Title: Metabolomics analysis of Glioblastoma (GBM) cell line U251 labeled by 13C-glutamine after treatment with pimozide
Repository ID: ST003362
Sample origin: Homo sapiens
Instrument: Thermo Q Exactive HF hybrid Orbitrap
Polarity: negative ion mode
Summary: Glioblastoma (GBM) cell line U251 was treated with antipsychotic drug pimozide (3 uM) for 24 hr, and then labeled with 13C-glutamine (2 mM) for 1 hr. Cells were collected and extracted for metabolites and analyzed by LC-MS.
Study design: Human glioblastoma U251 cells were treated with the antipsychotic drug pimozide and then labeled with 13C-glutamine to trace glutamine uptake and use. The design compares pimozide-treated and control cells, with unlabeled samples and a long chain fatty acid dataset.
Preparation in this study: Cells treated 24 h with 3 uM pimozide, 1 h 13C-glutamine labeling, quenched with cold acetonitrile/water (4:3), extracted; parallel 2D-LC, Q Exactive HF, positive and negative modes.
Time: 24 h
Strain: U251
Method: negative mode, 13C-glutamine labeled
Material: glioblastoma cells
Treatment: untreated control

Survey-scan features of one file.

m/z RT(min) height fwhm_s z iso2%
254.080 4.80 2.5e6 2 1 34
287.836 4.81 1.7e7 1 1 18
157.901 4.81 1.0e7 2 - -
199.881 4.81 7.2e6 2 - -
264.829 4.81 6.1e6 1 1 44
229.860 4.81 1.6e6 1 - -
281.099 4.81 2.6e6 3 - -
178.880 4.81 1.8e6 3 - -
100.934 4.84 5.3e6 19 - -
100.961 4.84 2.2e6 2 - -
115.004 4.84 2.0e6 1 1 -
144.923 4.85 3.3e6 19 - -
99.926 4.86 2.6e6 17 - -
115.921 4.86 2.1e6 36 - -
117.019 4.89 1.3e7 2 1 6
121.033 4.89 5.8e6 2 - -
61.988 4.92 4.7e6 8 - -
124.991 4.96 2.6e6 2 1 4
161.046 5.00 1.1e7 3 1 2
133.052 5.03 1.3e7 3 - -
128.035 5.03 5.3e6 3 1 -
255.822 5.07 4.9e6 12 - -
257.819 5.07 4.7e6 13 - -
134.895 5.12 3.4e6 27 - -
61.988 5.13 5.1e7 3 - -
243.899 5.13 9.6e6 2 - -
245.894 5.13 3.5e6 2 - -
241.899 5.13 1.8e6 2 - -
110.976 5.13 1.8e6 2 - -
146.966 5.13 3.4e6 3 - -
161.914 5.13 2.8e6 2 - -
103.004 5.13 1.9e6 2 1 -
87.009 5.16 2.7e6 5 1 -
257.819 5.18 5.2e6 7 - -
255.822 5.20 5.6e6 7 - -
259.816 5.20 1.8e6 7 - -
312.095 5.27 4.9e6 2 1 2
302.066 5.27 4.0e6 3 1 32
279.039 5.29 4.3e6 3 1 31
173.009 5.42 5.6e6 3 1 12
177.023 5.42 3.4e6 3 1 2
134.047 5.56 2.2e6 3 1 -
231.931 5.57 1.9e6 25 - -
194.906 5.57 1.8e6 35 - -
301.769 5.65 1.9e6 2 1 49
80.917 5.65 3.6e6 3 - -
78.919 5.65 3.5e6 3 - -
146.046 5.70 9.8e6 10 1 1
188.056 5.70 9.3e6 4 1 1
147.030 5.72 7.6e6 7 1 1
166.018 5.74 2.2e6 3 - -
164.072 5.80 3.2e7 3 1 1
208.028 5.80 6.8e6 3 1 4
170.997 5.85 3.8e6 3 1 -
197.808 5.87 4.8e7 5 - -
195.811 5.87 4.1e7 5 - -
199.805 5.87 2.3e7 5 - -
255.822 5.87 1.8e7 5 - -
257.819 5.87 1.8e7 5 - -
259.815 5.87 6.4e6 5 - -
201.802 5.87 4.7e6 5 - -
193.816 5.87 2.4e6 5 - -
130.087 5.92 1.4e7 3 1 -
174.041 5.93 1.9e7 10 1 1
203.083 6.00 5.9e6 3 1 1
130.087 6.06 1.2e7 3 1 -
149.008 6.06 3.0e6 7 - -
147.012 6.06 2.8e6 55 - -
217.083 6.06 2.5e6 6 1 -
226.985 6.06 1.8e6 12 - -
140.986 6.07 1.7e6 59 - -
255.822 6.10 1.7e7 4 - -
256.059 6.10 2.4e6 6 1 -
259.816 6.10 5.7e6 4 - -
257.819 6.11 1.6e7 4 - -
148.044 6.17 6.1e6 3 - -
187.038 6.17 2.2e6 5 - -
197.808 6.17 1.1e8 11 - -
195.811 6.17 9.6e7 10 - -
199.805 6.17 5.2e7 11 1 21
193.816 6.18 5.8e6 11 - -
196.811 6.18 2.0e6 10 - -
137.028 6.18 7.5e6 9 - -
198.808 6.18 2.4e6 11 - -
133.014 6.18 9.4e6 9 1 11
172.843 6.19 5.3e6 10 - -
174.840 6.19 4.7e6 10 - -
191.020 6.20 2.0e6 9 1 -
203.067 6.23 2.0e6 6 1 8
155.866 6.26 4.1e6 21 - -
170.997 6.26 1.7e7 12 1 4
153.869 6.26 6.2e6 21 - -
255.822 6.27 1.7e7 10 - -
259.816 6.27 5.5e6 10 - -
219.077 6.27 2.8e6 3 1 -
144.030 6.28 2.4e6 10 1 -
257.819 6.28 1.6e7 10 - -
354.151 6.28 6.0e6 2 1 58
611.145 6.28 3.1e6 16 1 -
616.162 6.31 1.8e6 18 1 -
